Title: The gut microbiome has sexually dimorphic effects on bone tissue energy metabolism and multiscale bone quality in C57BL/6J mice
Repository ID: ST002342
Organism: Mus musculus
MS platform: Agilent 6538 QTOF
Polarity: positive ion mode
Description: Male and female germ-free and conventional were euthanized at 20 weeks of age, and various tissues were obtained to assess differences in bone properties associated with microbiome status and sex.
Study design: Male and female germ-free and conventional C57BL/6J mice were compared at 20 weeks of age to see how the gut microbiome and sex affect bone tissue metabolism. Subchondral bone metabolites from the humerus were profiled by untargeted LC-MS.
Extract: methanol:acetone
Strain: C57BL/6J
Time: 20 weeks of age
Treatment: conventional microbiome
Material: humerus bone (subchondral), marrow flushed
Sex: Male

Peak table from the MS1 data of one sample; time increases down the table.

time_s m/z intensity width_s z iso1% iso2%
806 116.102 8.7e2 11 - - -
807 241.877 1.5e3 10 - - -
807 160.176 9.9e2 14 - - -
807 226.152 9.5e2 8 - - -
808 217.103 3.6e3 11 - - -
810 132.063 1.7e3 48 - - -
810 124.152 1.6e3 22 - - -
811 130.998 2.9e3 7 - - -
812 305.148 1.9e3 7 - - -
814 301.134 1.6e3 19 - - -
814 175.915 9.9e2 25 - - -
815 158.972 1.7e3 65 - - -
815 114.088 9.2e2 7 - - -
815 141.933 8.4e2 7 - - -
816 114.955 2.0e3 16 - - -
816 133.924 1.6e3 42 - - -
818 137.106 2.9e3 44 - - -
818 353.263 2.1e3 87 - - -
818 111.940 1.9e3 10 - - -
818 116.928 1.8e3 40 - - -
818 288.918 1.6e3 35 - - -
818 297.164 1.5e3 26 - - -
819 141.953 2.4e3 71 - - -
821 124.959 3.6e3 22 - - -
821 108.961 2.2e3 10 - - -
821 128.948 1.3e3 25 - - -
821 212.140 1.3e3 11 - - -
821 107.006 1.2e3 30 - - -
821 116.973 1.1e3 10 - - -
822 197.910 1.2e3 12 - - -
823 217.097 3.7e3 8 - - -
823 111.943 2.5e3 22 - - -
823 220.927 1.1e3 12 - - -
823 129.134 1.1e3 15 - - -
823 123.154 8.5e2 12 - - -
826 121.086 1.5e3 30 - - -
826 193.991 1.1e3 15 - - -
827 109.099 9.1e2 10 - - -
829 112.109 1.3e3 15 - - -
829 134.891 1.1e3 16 - - -
829 1521.953 8.4e2 16 - - -
831 138.097 8.7e3 44 - - -
831 244.915 2.0e3 59 - - -
833 425.210 9.0e2 8 - - -
833 139.002 8.3e2 14 - - -
834 295.188 1.2e3 12 - - -
836 102.127 1.9e3 29 - - -
836 102.053 1.5e3 35 - - -
836 289.119 1.1e3 14 - - -
836 123.007 1.0e3 10 - - -
837 162.123 1.4e3 30 - - -
837 138.994 1.2e3 31 - - -
837 132.899 1.1e3 11 - - -
837 140.915 1.1e3 26 - - -
838 124.152 1.5e3 8 - - -
838 265.881 1.1e3 26 - - -
840 111.940 1.8e3 12 - - -
840 114.914 1.7e3 59 - - -
840 198.909 1.3e3 35 - - -
840 239.234 1.3e3 7 - - -
840 381.291 1.2e3 16 - - -
841 256.902 8.6e2 11 - - -
842 124.963 4.1e3 49 - - -
842 130.155 1.2e3 14 - - -
844 220.932 1.5e3 16 - - -
844 124.148 1.4e3 8 - - -
845 110.941 1.8e3 169 - - -
845 305.154 1.7e3 19 - - -
845 139.104 1.4e3 33 - - -
845 218.915 1.1e3 22 - - -
846 100.074 1.2e3 22 - - -
848 285.271 2.1e3 27 - - -
848 126.961 2.0e3 42 - - -
848 166.128 1.8e3 41 - - -
848 243.936 1.7e3 15 - - -
848 114.951 1.7e3 37 - - -
848 109.073 1.0e3 10 - - -
849 161.977 1.6e3 74 - - -
849 245.095 1.5e3 38 - - -
849 212.140 1.4e3 8 - - -
849 1521.955 1.1e3 46 - - -
849 300.910 8.5e2 15 - - -
852 158.959 1.2e3 16 - - -
852 148.110 1.0e3 14 - - -
853 111.940 2.3e3 22 - - -
853 162.916 1.5e3 14 - - -
853 126.965 1.5e3 15 - - -
855 137.102 2.5e3 26 - - -
855 231.905 2.0e3 31 - - -
856 231.900 2.0e3 15 - - -
856 136.996 1.7e3 46 - - -
856 1559.924 8.4e2 10 - - -
857 100.939 2.2e3 14 - - -
857 105.940 1.3e3 20 - - -
857 297.164 1.2e3 12 - - -
859 124.152 1.4e3 14 - - -
859 425.210 1.1e3 23 - - -
860 164.925 1.6e3 27 - - -
860 146.077 9.7e2 14 - - -
861 120.964 3.3e3 49 - - -
